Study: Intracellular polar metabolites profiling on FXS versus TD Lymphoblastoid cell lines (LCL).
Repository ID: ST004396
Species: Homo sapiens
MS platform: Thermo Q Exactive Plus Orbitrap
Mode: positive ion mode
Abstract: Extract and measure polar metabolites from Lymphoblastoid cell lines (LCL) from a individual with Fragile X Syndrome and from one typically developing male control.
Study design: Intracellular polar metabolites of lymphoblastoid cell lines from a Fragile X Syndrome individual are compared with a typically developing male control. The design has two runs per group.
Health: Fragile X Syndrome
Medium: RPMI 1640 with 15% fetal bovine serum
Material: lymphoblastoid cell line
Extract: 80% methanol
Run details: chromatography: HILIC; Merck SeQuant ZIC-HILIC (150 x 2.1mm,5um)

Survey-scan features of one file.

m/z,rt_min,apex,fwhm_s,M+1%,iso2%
120.102,8.47,4.3e5,14,-,-
84.045,8.50,5.3e6,4,-,-
74.097,8.50,3.5e6,7,-,-
87.045,8.50,1.1e6,14,-,-
346.047,8.50,1.0e6,13,13,8
308.091,8.52,4.0e7,11,11,4
330.073,8.52,6.2e6,13,11,5
88.076,8.52,2.3e6,17,-,-
227.114,8.52,7.0e5,11,11,-
131.118,8.52,6.9e5,37,8,-
179.048,8.52,4.5e5,11,-,-
519.178,8.52,4.3e5,9,26,11
110.072,8.54,5.7e5,56,-,-
118.061,8.59,1.1e6,10,-,-
76.040,8.59,6.1e5,11,-,-
148.060,8.61,1.3e8,10,0,1
130.050,8.61,3.2e7,11,5,1
84.045,8.61,1.5e7,8,5,-
149.064,8.61,7.1e6,13,2,1
399.144,8.61,3.3e6,13,20,-
171.076,8.61,3.0e6,11,9,-
262.050,8.61,2.8e6,20,-,-
83.061,8.61,7.8e5,37,-,-
106.050,8.61,7.6e5,13,-,-
513.139,8.61,7.1e5,8,27,-
102.055,8.64,5.6e6,7,5,-
184.089,8.64,5.3e5,11,-,-
184.058,8.64,4.7e5,18,-,-
104.107,8.66,1.1e7,7,-,-
86.097,8.66,2.7e6,7,-,-
395.161,8.66,1.4e6,17,15,-
156.042,8.66,1.1e6,13,-,-
102.092,8.66,8.8e5,6,-,-
222.029,8.66,7.3e5,10,-,-
120.102,8.66,5.2e5,6,-,-
184.073,8.68,3.9e8,14,5,1
124.039,8.68,5.2e6,251,-,-
206.055,8.68,3.3e6,18,6,-
185.071,8.68,1.4e6,14,-,-
125.000,8.68,1.1e6,13,-,-
339.108,8.68,1.1e6,11,-,-
216.063,8.68,9.3e5,11,-,-
367.139,8.73,4.1e7,11,10,2
184.082,8.73,2.5e6,14,-,-
389.121,8.73,1.2e6,13,13,-
550.205,8.73,1.1e6,9,16,-
184.087,8.73,6.4e5,13,-,-
184.092,8.73,5.3e5,13,-,-
86.097,8.75,2.5e6,42,7,-
184.100,8.75,7.3e5,10,-,-
427.106,8.78,8.6e5,16,-,-
176.103,8.78,5.4e5,13,-,-
134.045,8.83,2.0e6,11,6,-
74.097,8.87,4.0e6,26,-,-
90.092,8.87,1.3e6,14,-,-
100.112,8.87,7.3e5,80,-,-
428.036,8.95,1.6e6,13,11,3
116.071,9.02,8.2e5,32,-,-
212.043,9.04,5.1e5,10,-,-
131.163,9.04,4.8e5,9,-,-
608.088,9.09,1.7e6,12,19,6
204.087,9.11,2.1e6,13,8,-
138.055,9.11,7.7e5,13,8,-
388.181,9.11,4.6e5,16,18,-
74.097,9.16,3.9e6,9,-,-
88.076,9.16,2.4e6,27,-,-
83.061,9.19,5.7e5,10,-,-
164.067,9.24,8.1e5,102,12,-
365.105,9.26,1.0e6,10,13,-
123.040,9.26,8.4e5,102,-,-
118.086,9.26,6.2e5,19,-,-
234.077,9.26,5.9e5,7,-,-
88.076,9.36,2.4e6,19,-,-
90.092,9.36,1.3e6,29,-,-
104.107,9.41,8.6e6,17,-,-
142.026,9.41,5.7e5,13,-,-
130.159,9.43,5.9e6,65,-,-
204.087,9.43,5.0e5,17,-,-
144.982,9.45,2.1e6,16,-,-
146.980,9.45,8.9e5,41,-,-
119.061,9.45,7.8e5,9,-,-
416.860,9.48,5.2e5,17,5,-
96.045,9.55,1.0e6,11,-,-
83.061,9.57,7.0e5,30,-,-
118.086,9.57,5.3e5,6,-,-
119.061,9.62,9.0e5,13,-,-
144.982,9.64,2.1e6,17,5,45
114.092,9.72,5.0e5,158,-,-
90.092,9.74,1.3e6,14,-,-
131.118,9.74,8.0e5,13,-,-
104.107,9.79,2.9e7,19,6,-
116.071,9.79,7.6e5,35,-,-
118.086,9.79,6.3e5,10,-,-
508.002,9.81,9.7e6,14,12,3
570.998,9.84,1.2e6,13,27,14
529.970,9.84,1.2e6,13,25,15
214.091,9.84,6.3e5,106,-,-
74.097,9.86,3.9e6,32,-,-
136.062,9.91,5.3e6,32,6,-
88.076,9.91,2.6e6,26,-,-
422.035,9.93,7.3e5,12,13,-
584.088,9.93,4.4e5,12,17,-
405.009,9.96,8.8e5,13,11,-
291.129,10.03,1.0e6,10,10,-
144.982,10.05,1.0e6,6,-,-
118.086,10.05,6.5e5,13,-,-
88.076,10.10,2.5e6,15,-,-
74.097,10.22,3.8e6,6,-,-
144.982,10.25,1.4e6,13,-,-
118.086,10.25,7.5e5,29,-,-
88.076,10.27,2.5e6,6,-,-
144.982,10.42,1.2e6,20,-,-
242.642,10.44,6.1e5,15,23,-
827.920,10.49,8.4e5,22,107,-
104.107,10.51,8.1e6,19,-,-
709.647,10.51,6.5e5,25,-,-
710.076,10.54,2.2e6,22,-,-
828.087,10.54,1.2e6,18,6,-
710.363,10.54,8.9e5,23,-,-
709.933,10.56,2.2e6,22,3,-
709.790,10.56,1.4e6,25,11,-
828.255,10.56,1.1e6,20,-,-
621.318,10.56,5.4e5,23,-,-
828.589,10.56,5.4e5,22,-,-
710.220,10.59,1.5e6,23,-,-
710.506,10.59,5.8e5,19,-,-
621.443,10.59,5.5e5,26,-,-
621.568,10.59,4.7e5,20,-,-
74.097,10.66,4.0e6,12,-,-
203.150,10.66,7.1e5,18,9,-
613.158,10.76,1.9e6,12,24,8
184.073,10.78,4.1e6,6,6,-
144.982,10.78,1.5e6,16,-,-
146.980,10.78,6.4e5,29,-,-
74.097,10.83,4.5e6,13,-,-
104.107,10.85,8.6e6,19,-,-
86.097,10.85,1.5e6,38,-,-
484.975,10.85,1.2e6,15,11,5
502.002,10.85,1.2e6,15,13,4
118.086,10.85,7.7e5,38,-,-
547.971,10.85,4.8e5,13,27,14
164.128,10.88,7.3e6,23,8,1
100.112,10.95,1.7e6,32,-,-
96.045,10.95,9.3e5,119,-,-
87.092,11.07,4.3e5,83,-,-
104.107,11.15,6.5e6,10,-,-
483.991,11.17,7.5e5,16,14,4
74.097,11.19,4.5e6,23,-,-
118.086,11.27,6.6e5,95,-,-
88.076,11.32,2.8e6,10,-,-
74.097,11.39,4.7e6,16,-,-
104.107,11.44,6.9e6,23,-,-
146.980,11.44,5.5e5,77,-,-
116.071,11.53,1.1e6,19,6,-
133.097,11.53,7.3e5,15,7,-
88.076,11.58,2.8e6,19,-,-
87.092,11.63,5.2e5,18,-,-
114.091,11.70,5.0e5,87,-,-
74.097,11.75,4.8e6,13,-,-
523.997,11.80,5.8e5,18,12,-
88.076,11.90,2.8e6,12,-,-
144.982,11.95,1.1e6,16,-,-
116.071,12.14,5.5e5,32,-,-
87.092,12.17,5.9e5,37,-,-
104.107,12.19,5.4e6,12,-,-
114.091,12.22,5.0e5,38,-,-
144.982,12.26,1.1e6,92,-,-
104.107,12.41,5.7e6,13,-,-
146.980,12.41,4.6e5,88,-,-
74.097,12.46,5.3e6,25,-,-
88.076,12.51,3.0e6,32,-,-
322.076,12.58,7.3e5,12,12,-
147.113,12.58,4.5e5,16,8,-
87.092,12.63,6.2e5,25,-,-
104.107,12.65,5.4e6,29,-,-
74.097,12.70,4.5e6,6,-,-
131.118,12.80,6.3e5,178,-,-
88.076,12.85,3.2e6,28,-,-
90.092,12.85,1.6e6,200,-,-
83.061,12.85,6.9e5,203,-,-
74.097,12.87,5.2e6,10,-,-
74.097,12.97,5.1e6,7,-,-
86.097,13.00,1.1e6,12,-,-
74.097,13.04,5.2e6,6,-,-
175.119,13.12,1.5e7,25,6,-
88.076,13.43,3.2e6,18,-,-
74.097,13.46,5.3e6,6,-,-
86.097,13.46,1.0e6,31,-,-
90.092,13.51,1.6e6,26,-,-
72.081,13.51,4.8e5,279,-,-
96.045,13.55,7.8e5,22,-,-
131.118,13.58,6.5e5,39,-,-
74.097,13.60,5.8e6,13,-,-
88.076,13.60,3.2e6,19,-,-
90.092,13.60,1.7e6,7,-,-
131.118,13.82,7.1e5,15,-,-
131.118,13.92,6.0e5,6,-,-
86.097,14.02,6.8e5,48,-,-
90.092,14.04,1.7e6,31,-,-
104.107,14.07,4.0e6,19,-,-
